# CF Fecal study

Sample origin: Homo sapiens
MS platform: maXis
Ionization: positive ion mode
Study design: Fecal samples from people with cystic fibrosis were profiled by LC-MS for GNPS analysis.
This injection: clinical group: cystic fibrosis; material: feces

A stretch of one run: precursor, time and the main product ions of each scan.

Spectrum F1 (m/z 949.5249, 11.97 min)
125.126 <9>
133.078 <31>
144.068 <74>
149.086 <35>
150.092 <8>
165.071 <11>
166.078 <75>
177.100 <15>
188.092 <38>
190.105 <11>
210.101 <30>
216.080 <9>
221.123 <14>
223.104 <12>
232.111 <15>
238.092 <9>
243.107 <13>
249.098 <16>
250.098 <9>
254.122 <13>
273.097 <16>
289.117 <9>
293.118 <19>
326.141 <12>
513.358 <45>
514.358 <10>
557.381 <50>
558.385 <24>
733.378 <13>
921.462 <10>
946.042 <52>
946.545 <66>
946.724 <9>
947.044 <37>
947.545 <44>
949.522 <100>

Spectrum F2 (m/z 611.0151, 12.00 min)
133.081 <13>
144.073 <19>
146.062 <12>
149.090 <22>
165.086 <8>
166.084 <19>
177.106 <16>
188.096 <27>
191.100 <9>
221.110 <12>
232.120 <19>
235.785 <12>
249.105 <29>
250.106 <9>
265.139 <11>
279.805 <8>
293.128 <28>
294.821 <11>
309.163 <11>
323.835 <13>
459.225 <14>
471.739 <11>
513.374 <24>
514.587 <10>
515.262 <10>
538.277 <9>
559.288 <9>
569.293 <13>
581.291 <25>
581.801 <23>
603.354 <11>
603.686 <9>
608.042 <11>
609.028 <37>
609.361 <33>
611.015 <100>

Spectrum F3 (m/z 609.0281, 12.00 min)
133.080 <63>
144.072 <60>
149.090 <89>
165.088 <31>
166.087 <38>
177.104 <79>
188.098 <38>
210.108 <26>
232.120 <49>
235.785 <29>
249.103 <83>
276.147 <27>
293.129 <100>
294.817 <28>
309.158 <33>
323.835 <25>
459.228 <26>
459.556 <22>
460.223 <25>
512.940 <30>
513.373 <77>
514.379 <27>
514.592 <27>
514.925 <60>
538.287 <32>
559.783 <27>
560.287 <35>
581.289 <39>
582.298 <26>
582.805 <28>
603.302 <23>
603.354 <33>
603.691 <33>
604.014 <26>
606.522 <28>
609.029 <65>

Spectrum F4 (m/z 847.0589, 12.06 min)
99.042 <12>
117.090 <16>
124.080 <10>
131.069 <17>
133.085 <87>
144.076 <46>
146.094 <13>
149.096 <100>
155.101 <16>
163.110 <15>
166.087 <29>
177.112 <77>
188.102 <39>
199.123 <12>
221.138 <25>
232.127 <13>
247.098 <17>
249.112 <30>
279.122 <14>
293.140 <18>
488.320 <11>
513.393 <81>
514.395 <15>
557.419 <79>
558.422 <44>
590.334 <11>
631.866 <20>
632.372 <11>
634.348 <43>
634.845 <17>
635.353 <11>
653.314 <10>
844.037 <12>
844.529 <24>
845.018 <12>
847.057 <45>

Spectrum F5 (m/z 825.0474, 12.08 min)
99.045 <8>
117.091 <11>
131.069 <16>
133.086 <79>
144.077 <27>
149.096 <85>
150.100 <11>
152.074 <8>
163.113 <13>
166.090 <37>
177.112 <56>
188.100 <20>
199.126 <13>
221.138 <20>
232.127 <18>
247.096 <9>
249.112 <24>
250.116 <9>
273.111 <13>
293.138 <23>
513.393 <46>
514.399 <13>
557.420 <100>
558.421 <38>
609.854 <23>
610.362 <11>
610.860 <12>
612.334 <36>
612.832 <14>
613.328 <12>
810.681 <8>
822.011 <10>
822.504 <15>
822.995 <10>
823.505 <8>
825.042 <50>

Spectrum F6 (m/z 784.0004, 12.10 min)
99.044 <14>
133.086 <85>
144.076 <46>
145.049 <13>
146.092 <10>
149.096 <100>
150.101 <14>
155.097 <11>
165.090 <9>
166.089 <33>
177.112 <64>
184.073 <27>
188.103 <23>
191.107 <10>
199.124 <12>
210.114 <11>
221.138 <31>
232.129 <13>
249.112 <29>
276.156 <9>
293.138 <51>
298.170 <12>
513.393 <66>
514.397 <27>
557.420 <96>
558.423 <35>
565.827 <19>
566.331 <14>
568.309 <36>
568.810 <23>
569.309 <17>
689.494 <10>
781.021 <34>
781.522 <42>
782.026 <18>
784.000 <74>

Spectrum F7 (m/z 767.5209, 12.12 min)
99.045 <12>
113.059 <9>
133.086 <60>
144.076 <61>
145.050 <5>
149.096 <100>
150.099 <12>
155.099 <7>
163.112 <8>
165.092 <5>
166.090 <44>
177.112 <37>
188.102 <19>
191.106 <5>
210.115 <6>
221.136 <16>
247.096 <10>
249.112 <40>
250.114 <6>
265.164 <6>
273.108 <6>
293.138 <56>
294.140 <9>
513.392 <32>
514.397 <9>
546.294 <5>
557.419 <54>
558.423 <18>
701.394 <5>
745.419 <8>
759.004 <10>
759.507 <9>
761.485 <18>
761.986 <15>
762.486 <8>
767.523 <96>

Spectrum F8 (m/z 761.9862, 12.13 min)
99.044 <4>
124.082 <4>
133.086 <27>
144.077 <12>
145.049 <4>
149.095 <33>
150.099 <4>
163.111 <5>
166.089 <10>
177.113 <14>
184.073 <100>
185.075 <4>
188.102 <10>
210.117 <4>
221.139 <9>
232.127 <5>
249.110 <11>
254.144 <6>
265.165 <4>
276.159 <5>
293.139 <11>
298.166 <8>
320.182 <4>
342.195 <5>
513.394 <27>
514.398 <12>
543.814 <7>
544.318 <5>
546.295 <10>
546.795 <8>
557.419 <26>
558.423 <11>
759.004 <5>
759.505 <11>
760.006 <5>
761.989 <20>

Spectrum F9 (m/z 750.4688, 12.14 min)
133.086 <4>
144.076 <4>
149.096 <9>
166.090 <4>
177.112 <4>
188.102 <2>
221.138 <2>
247.095 <2>
249.112 <4>
265.164 <2>
293.138 <5>
513.396 <4>
514.398 <2>
535.306 <2>
557.420 <5>
558.423 <2>
739.471 <2>
739.974 <2>
747.988 <49>
748.490 <36>
750.467 <100>

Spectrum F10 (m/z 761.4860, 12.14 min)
99.044 <7>
102.067 <6>
133.085 <41>
144.077 <16>
149.096 <55>
150.099 <7>
163.111 <8>
166.091 <17>
177.112 <29>
184.073 <100>
185.078 <8>
188.102 <16>
221.139 <13>
249.112 <19>
254.141 <7>
265.163 <9>
273.114 <6>
276.154 <9>
293.139 <15>
298.171 <11>
513.392 <52>
514.397 <18>
543.818 <17>
544.314 <12>
546.295 <36>
546.796 <11>
557.419 <41>
558.423 <13>
559.425 <6>
689.495 <5>
745.416 <8>
757.541 <6>
758.441 <6>
759.005 <18>
759.510 <21>
761.485 <38>

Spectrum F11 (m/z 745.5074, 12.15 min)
99.043 <12>
113.060 <7>
133.086 <43>
144.077 <49>
149.096 <100>
150.098 <10>
155.098 <7>
163.111 <16>
165.090 <14>
166.090 <52>
175.096 <8>
177.112 <45>
188.103 <20>
210.117 <6>
221.138 <21>
233.099 <6>
247.096 <23>
249.112 <44>
250.115 <9>
293.138 <65>
294.142 <9>
309.191 <7>
413.379 <7>
513.394 <32>
514.397 <8>
524.283 <7>
557.420 <44>
558.425 <15>
701.393 <9>
736.994 <10>
737.496 <8>
739.474 <26>
739.973 <18>
740.475 <10>
743.407 <7>
745.509 <92>

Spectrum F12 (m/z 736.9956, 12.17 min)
99.044 <25>
102.067 <17>
117.090 <16>
133.086 <69>
144.078 <36>
149.096 <79>
166.091 <26>
177.113 <53>
178.119 <12>
184.073 <23>
188.104 <21>
191.108 <20>
221.137 <19>
232.128 <20>
233.102 <17>
247.098 <38>
249.112 <46>
254.141 <21>
265.164 <16>
276.157 <22>
283.174 <13>
293.137 <40>
298.168 <14>
386.220 <14>
513.394 <100>
514.397 <40>
521.804 <34>
522.302 <21>
524.284 <43>
524.785 <38>
533.785 <15>
557.419 <75>
558.423 <49>
689.499 <13>
734.560 <12>
736.997 <48>

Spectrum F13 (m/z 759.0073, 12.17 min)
99.044 <3>
133.086 <14>
144.078 <4>
149.098 <17>
150.098 <7>
165.091 <4>
177.113 <8>
184.073 <100>
185.076 <6>
188.103 <3>
199.124 <5>
249.113 <4>
276.158 <3>
293.139 <4>
298.166 <3>
413.371 <4>
430.382 <4>
435.251 <4>
513.397 <9>
514.403 <4>
544.322 <4>
557.424 <10>
558.425 <7>
745.408 <3>
759.008 <5>

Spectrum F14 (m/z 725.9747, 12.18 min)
99.043 <3>
131.068 <1>
133.085 <10>
144.076 <11>
145.049 <1>
149.096 <22>
150.099 <2>
163.111 <1>
166.090 <7>
177.112 <8>
188.104 <3>
210.116 <2>
221.138 <4>
247.096 <3>
249.112 <8>
250.115 <2>
265.163 <1>
293.139 <10>
294.142 <3>
502.267 <1>
502.765 <1>
513.393 <5>
514.398 <3>
557.420 <8>
558.423 <3>
657.366 <1>
701.396 <2>
714.982 <2>
715.482 <2>
717.460 <6>
717.961 <5>
718.458 <2>
722.556 <2>
723.494 <14>
723.995 <13>
725.975 <100>

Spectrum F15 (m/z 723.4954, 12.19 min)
99.044 <17>
131.070 <5>
133.085 <43>
134.088 <5>
144.076 <55>
149.096 <100>
150.100 <11>
155.098 <6>
163.111 <11>
165.090 <7>
166.090 <36>
177.112 <42>
188.103 <17>
210.115 <7>
221.137 <15>
247.095 <16>
249.112 <47>
250.115 <5>
265.168 <6>
273.111 <5>
293.138 <51>
502.269 <7>
513.393 <36>
514.396 <8>
557.420 <31>
558.424 <14>
655.348 <7>
657.363 <7>
699.376 <7>
701.393 <8>
714.977 <13>
715.482 <9>
717.459 <28>
717.961 <16>
718.466 <5>
723.494 <64>

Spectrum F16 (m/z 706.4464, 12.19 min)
99.044 <2>
124.081 <2>
133.085 <4>
144.076 <6>
149.096 <10>
150.099 <2>
163.112 <2>
165.091 <2>
166.090 <4>
177.111 <5>
188.102 <2>
199.125 <1>
210.117 <1>
221.137 <3>
227.201 <2>
243.151 <2>
247.096 <2>
249.111 <6>
265.165 <3>
293.138 <6>
309.188 <2>
414.300 <2>
480.253 <2>
491.278 <1>
513.395 <7>
514.396 <3>
557.419 <5>
558.422 <2>
613.334 <1>
695.445 <3>
695.944 <3>
696.447 <2>
701.393 <1>
703.960 <37>
704.462 <34>
706.439 <100>

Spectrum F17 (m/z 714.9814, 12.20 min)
99.044 <23>
124.080 <10>
133.085 <60>
134.088 <10>
135.096 <10>
144.077 <24>
149.096 <84>
150.100 <20>
155.097 <16>
166.089 <18>
177.112 <49>
201.103 <10>
210.117 <12>
221.139 <24>
232.132 <18>
247.095 <15>
249.113 <37>
254.142 <21>
276.156 <23>
293.138 <39>
298.168 <18>
320.180 <12>
367.712 <10>
436.228 <13>
499.788 <24>
502.266 <38>
502.770 <24>
513.393 <100>
514.395 <36>
556.531 <11>
557.419 <65>
558.422 <27>
645.466 <10>
657.370 <10>
701.394 <12>
714.979 <21>

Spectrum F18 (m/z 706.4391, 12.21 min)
99.044 <1>
133.086 <4>
144.076 <5>
149.096 <10>
166.090 <4>
177.112 <3>
188.103 <1>
221.136 <1>
249.112 <5>
293.138 <5>
480.252 <1>
513.392 <3>
514.396 <1>
557.418 <3>
558.421 <1>
695.446 <4>
695.945 <4>
696.448 <2>
701.392 <1>
703.960 <41>
704.462 <35>
706.440 <100>

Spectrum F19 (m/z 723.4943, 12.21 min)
99.044 <10>
113.058 <6>
133.086 <47>
144.076 <61>
149.096 <100>
150.099 <6>
155.097 <10>
163.111 <15>
165.089 <8>
166.090 <44>
175.096 <6>
177.112 <46>
188.103 <15>
210.116 <10>
221.138 <13>
232.129 <6>
247.096 <8>
249.111 <45>
250.115 <8>
265.163 <6>
283.175 <6>
293.139 <44>
294.141 <9>
413.377 <6>
513.394 <23>
514.394 <9>
557.419 <32>
558.421 <12>
701.392 <7>
714.979 <7>
715.482 <6>
715.984 <8>
717.460 <21>
717.963 <18>
718.459 <8>
723.494 <82>

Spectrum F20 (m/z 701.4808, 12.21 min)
99.043 <13>
113.059 <7>
133.086 <39>
144.076 <45>
149.096 <100>
150.099 <10>
163.112 <9>
166.089 <27>
177.111 <38>
188.103 <8>
221.137 <14>
247.095 <15>
249.111 <46>
250.116 <7>
264.268 <37>
265.271 <8>
293.138 <47>
294.142 <7>
414.299 <9>
480.255 <10>
513.394 <21>
514.397 <7>
520.506 <7>
557.420 <26>
558.422 <9>
657.364 <9>
682.560 <12>
683.569 <9>
692.966 <18>
693.467 <13>
693.967 <8>
695.447 <42>
695.948 <23>
696.449 <8>
699.377 <9>
701.482 <81>

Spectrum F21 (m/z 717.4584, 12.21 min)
99.043 <16>
133.085 <73>
144.077 <29>
149.095 <100>
150.099 <21>
163.111 <17>
166.089 <36>
177.110 <34>
188.103 <18>
221.137 <31>
232.131 <17>
249.109 <36>
265.162 <16>
276.155 <21>
284.291 <18>
293.139 <45>
320.185 <21>
499.793 <19>
502.265 <47>
502.769 <16>
513.392 <99>
514.392 <47>
515.398 <16>
538.518 <63>
539.522 <29>
556.530 <76>
557.416 <46>
557.529 <37>
558.424 <21>
714.423 <27>
714.514 <26>
714.928 <21>
715.480 <24>
715.522 <18>
715.913 <16>
717.456 <29>

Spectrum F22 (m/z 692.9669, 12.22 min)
99.043 <19>
133.085 <47>
144.075 <22>
145.048 <12>
149.096 <81>
150.101 <9>
163.113 <9>
166.089 <13>
177.111 <39>
188.101 <12>
191.104 <8>
210.117 <14>
221.138 <12>
232.128 <21>
247.096 <21>
249.112 <32>
254.143 <27>
276.154 <32>
293.138 <43>
295.686 <10>
298.167 <12>
309.191 <10>
355.258 <11>
370.190 <9>
477.776 <22>
478.277 <11>
479.239 <12>
480.255 <27>
480.759 <10>
489.264 <9>
513.393 <100>
514.396 <21>
557.419 <52>
558.423 <17>
657.365 <8>
692.963 <13>

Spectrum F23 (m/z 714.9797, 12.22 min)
133.086 <26>
144.075 <22>
145.050 <11>
146.062 <11>
149.094 <44>
161.045 <10>
163.111 <12>
166.090 <22>
177.112 <28>
205.075 <12>
221.138 <12>
232.128 <11>
249.113 <13>
260.121 <11>
272.258 <14>
276.155 <11>
293.136 <33>
320.182 <10>
414.260 <10>
414.296 <31>
491.272 <10>
499.790 <11>
502.267 <12>
502.764 <14>
513.392 <52>
514.397 <14>
538.518 <63>
539.524 <11>
556.528 <100>
557.417 <37>
557.533 <19>
613.336 <16>
701.388 <16>
711.939 <14>
712.444 <10>
713.451 <11>

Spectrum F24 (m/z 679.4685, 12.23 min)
99.044 <15>
113.060 <8>
133.086 <45>
144.077 <41>
149.096 <100>
150.098 <10>
163.111 <11>
165.090 <10>
166.090 <32>
177.112 <31>
188.102 <11>
221.119 <12>
221.138 <17>
247.097 <9>
249.112 <54>
250.116 <7>
276.154 <7>
293.138 <53>
294.143 <9>
455.762 <9>
458.240 <17>
458.742 <8>
513.395 <23>
514.398 <11>
557.419 <15>
558.424 <9>
613.340 <9>
655.353 <8>
657.365 <9>
670.955 <19>
671.458 <16>
671.961 <9>
673.434 <42>
673.933 <27>
674.438 <9>
679.469 <73>

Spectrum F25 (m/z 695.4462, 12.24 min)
99.044 <31>
100.049 <14>
133.086 <41>
144.078 <25>
149.096 <90>
150.098 <12>
155.100 <19>
163.110 <14>
165.091 <15>
166.088 <29>
177.112 <37>
210.116 <12>
221.140 <13>
232.128 <23>
247.098 <13>
249.113 <26>
254.141 <34>
276.156 <37>
293.136 <51>
295.693 <17>
304.150 <14>
342.192 <15>
342.698 <12>
414.299 <16>
477.779 <15>
478.280 <15>
480.254 <46>
513.391 <100>
514.396 <38>
557.418 <54>
558.424 <15>
613.340 <16>
657.366 <16>
692.907 <14>
693.464 <13>
695.443 <26>

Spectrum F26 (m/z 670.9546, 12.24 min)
99.043 <12>
133.086 <38>
144.076 <17>
145.047 <11>
149.095 <80>
150.097 <11>
177.110 <35>
188.103 <17>
189.073 <10>
210.114 <15>
221.135 <14>
232.128 <15>
247.098 <15>
249.111 <31>
254.143 <26>
265.162 <9>
276.154 <28>
293.139 <48>
295.689 <11>
298.169 <12>
348.174 <10>
414.300 <18>
415.304 <9>
455.761 <15>
456.265 <16>
458.239 <31>
458.741 <13>
463.189 <10>
467.242 <8>
513.393 <100>
514.396 <33>
515.401 <11>
557.420 <45>
558.422 <13>
611.316 <10>
657.366 <13>

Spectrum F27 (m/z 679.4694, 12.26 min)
99.044 <15>
113.059 <8>
124.080 <6>
133.086 <40>
144.077 <45>
145.049 <8>
149.096 <100>
150.099 <12>
163.111 <14>
165.091 <11>
166.090 <20>
177.112 <33>
188.102 <15>
221.119 <8>
221.137 <13>
232.129 <8>
247.095 <10>
249.112 <63>
276.155 <8>
293.139 <50>
294.139 <9>
458.242 <12>
513.394 <30>
514.397 <13>
557.420 <22>
558.423 <11>
611.328 <6>
613.338 <7>
655.350 <10>
657.367 <11>
670.955 <21>
671.455 <23>
671.960 <8>
673.433 <36>
673.935 <26>
679.469 <64>

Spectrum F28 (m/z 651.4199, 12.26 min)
99.043 <26>
133.085 <68>
144.076 <30>
149.096 <82>
166.090 <18>
177.110 <61>
188.104 <17>
210.119 <25>
221.136 <23>
232.129 <34>
249.114 <72>
254.141 <34>
265.166 <11>
276.156 <36>
283.173 <14>
293.137 <68>
295.138 <10>
298.169 <27>
304.143 <11>
311.140 <10>
339.709 <18>
433.748 <13>
435.219 <12>
436.228 <35>
436.738 <13>
437.232 <13>
513.395 <100>
514.398 <26>
518.270 <15>
557.417 <39>
558.423 <25>
567.294 <10>
601.443 <12>
611.320 <12>
613.341 <16>
651.424 <20>

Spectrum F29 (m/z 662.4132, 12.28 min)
99.044 <1>
133.086 <3>
144.077 <4>
149.096 <10>
150.100 <1>
163.112 <1>
165.092 <1>
166.090 <3>
177.112 <3>
221.119 <1>
221.138 <2>
249.112 <4>
250.115 <1>
254.141 <1>
276.157 <1>
293.138 <4>
294.143 <1>
298.169 <1>
436.229 <2>
436.730 <1>
513.396 <4>
514.399 <1>
557.420 <2>
558.421 <1>
569.314 <1>
611.327 <1>
613.338 <1>
651.419 <4>
651.922 <5>
652.422 <2>
655.350 <2>
656.349 <1>
657.370 <1>
659.934 <24>
660.437 <26>
662.414 <100>

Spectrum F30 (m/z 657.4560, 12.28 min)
99.044 <16>
113.059 <9>
133.085 <55>
144.077 <36>
149.096 <100>
150.098 <10>
163.110 <14>
165.089 <18>
166.090 <25>
175.097 <9>
177.111 <48>
188.102 <11>
210.115 <10>
221.120 <12>
221.137 <14>
247.095 <14>
249.112 <54>
254.142 <13>
293.138 <49>
294.142 <10>
298.166 <10>
433.752 <15>
436.230 <20>
436.731 <12>
513.394 <42>
514.398 <13>
557.419 <27>
611.325 <13>
613.342 <12>
648.941 <20>
649.439 <26>
651.421 <70>
651.923 <35>
652.421 <13>
655.349 <23>
657.456 <63>

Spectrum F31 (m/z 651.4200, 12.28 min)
99.043 <14>
123.114 <8>
133.085 <29>
144.075 <18>
145.051 <13>
149.096 <100>
150.100 <14>
155.096 <9>
165.089 <14>
166.090 <19>
177.111 <25>
188.103 <16>
210.116 <9>
222.117 <9>
232.131 <27>
239.148 <10>
249.113 <28>
250.120 <15>
254.143 <33>
257.103 <9>
276.154 <18>
293.137 <43>
298.168 <17>
337.159 <11>
433.747 <9>
434.253 <12>
436.135 <9>
436.231 <12>
445.240 <16>
513.395 <50>
514.399 <26>
557.421 <21>
558.427 <10>
611.322 <20>
632.636 <9>
648.384 <9>

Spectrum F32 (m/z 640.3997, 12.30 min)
99.043 <3>
133.085 <4>
144.077 <3>
149.096 <9>
150.099 <1>
163.111 <2>
165.091 <1>
166.089 <2>
177.112 <3>
188.102 <2>
221.138 <2>
232.129 <2>
247.096 <1>
249.112 <6>
250.113 <1>
254.144 <1>
276.157 <1>
293.138 <5>
294.142 <1>
413.207 <1>
414.213 <2>
414.718 <1>
496.259 <2>
513.394 <6>
514.396 <1>
557.419 <1>
569.310 <2>
611.326 <4>
612.324 <1>
613.340 <1>
629.406 <6>
629.908 <5>
630.406 <2>
637.919 <17>
638.422 <21>
640.400 <100>

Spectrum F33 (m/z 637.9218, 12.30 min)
99.044 <10>
113.059 <6>
133.086 <25>
144.077 <22>
149.096 <75>
150.098 <8>
163.111 <7>
166.090 <17>
177.111 <23>
188.103 <10>
221.136 <7>
247.098 <6>
249.113 <31>
250.114 <7>
276.154 <6>
293.139 <41>
294.140 <6>
298.170 <6>
414.214 <18>
414.718 <6>
496.258 <6>
513.394 <24>
514.397 <8>
525.284 <6>
557.420 <9>
567.295 <7>
569.312 <8>
611.325 <13>
613.339 <10>
627.431 <8>
629.407 <28>
629.907 <27>
630.410 <11>
635.443 <8>
635.945 <11>
637.920 <100>

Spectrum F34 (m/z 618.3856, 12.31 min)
99.044 <7>
133.086 <6>
145.081 <3>
149.096 <13>
150.098 <4>
166.090 <3>
177.111 <11>
210.115 <3>
221.141 <3>
249.111 <9>
254.140 <5>
265.163 <4>
276.157 <3>
293.137 <10>
294.141 <4>
304.151 <3>
377.152 <2>
391.192 <4>
474.240 <6>
513.396 <8>
514.395 <5>
523.274 <3>
525.291 <3>
526.292 <2>
557.421 <4>
567.301 <6>
569.321 <4>
571.325 <3>
607.389 <6>
607.899 <10>
608.394 <4>
611.324 <3>
615.907 <14>
616.408 <18>
616.511 <3>
618.386 <100>

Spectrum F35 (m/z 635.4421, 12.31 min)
99.043 <12>
113.060 <12>
133.085 <29>
144.077 <22>
149.095 <100>
165.091 <13>
166.089 <18>
177.112 <23>
188.104 <10>
221.137 <15>
232.128 <15>
249.112 <42>
250.116 <9>
254.145 <9>
276.156 <13>
293.138 <36>
294.139 <8>
298.173 <9>
411.742 <8>
414.217 <19>
423.220 <13>
496.259 <11>
496.761 <9>
513.395 <30>
514.399 <14>
557.418 <19>
567.298 <17>
569.313 <13>
611.319 <20>
613.341 <12>
626.927 <19>
629.408 <31>
629.910 <27>
630.410 <10>
632.491 <8>
635.440 <36>

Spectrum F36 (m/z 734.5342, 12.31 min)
159.129 <2>
162.135 <3>
184.073 <10>
185.079 <3>
201.159 <2>
215.183 <2>
414.298 <7>
415.303 <13>
416.316 <3>
417.299 <2>
436.284 <4>
454.293 <12>
455.295 <3>
659.504 <6>
660.515 <2>
660.568 <2>
731.549 <2>
734.533 <100>

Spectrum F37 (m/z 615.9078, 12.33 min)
133.085 <54>
144.077 <25>
145.046 <19>
149.096 <80>
150.097 <22>
175.097 <31>
177.110 <40>
189.099 <15>
221.117 <18>
249.112 <44>
250.113 <22>
254.142 <30>
276.156 <19>
293.137 <61>
293.252 <18>
298.163 <28>
298.673 <37>
391.193 <35>
392.202 <26>
419.163 <19>
474.246 <22>
474.750 <27>
485.406 <15>
513.392 <29>
523.278 <24>
557.421 <39>
567.300 <42>
569.319 <20>
607.392 <57>
607.900 <28>
608.390 <22>
611.319 <19>
612.469 <18>
613.432 <16>
613.478 <18>
615.906 <100>

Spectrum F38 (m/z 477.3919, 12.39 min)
306.246 <5>
477.391 <100>

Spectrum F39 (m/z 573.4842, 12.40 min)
245.229 <9>
263.234 <12>
279.242 <8>
295.253 <8>
297.279 <17>
557.532 <5>
570.446 <6>
573.485 <100>

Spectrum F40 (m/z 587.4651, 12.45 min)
177.054 <7>
183.117 <9>
301.215 <5>
319.218 <7>
367.303 <5>
531.397 <6>
571.479 <7>
585.449 <15>
587.464 <100>
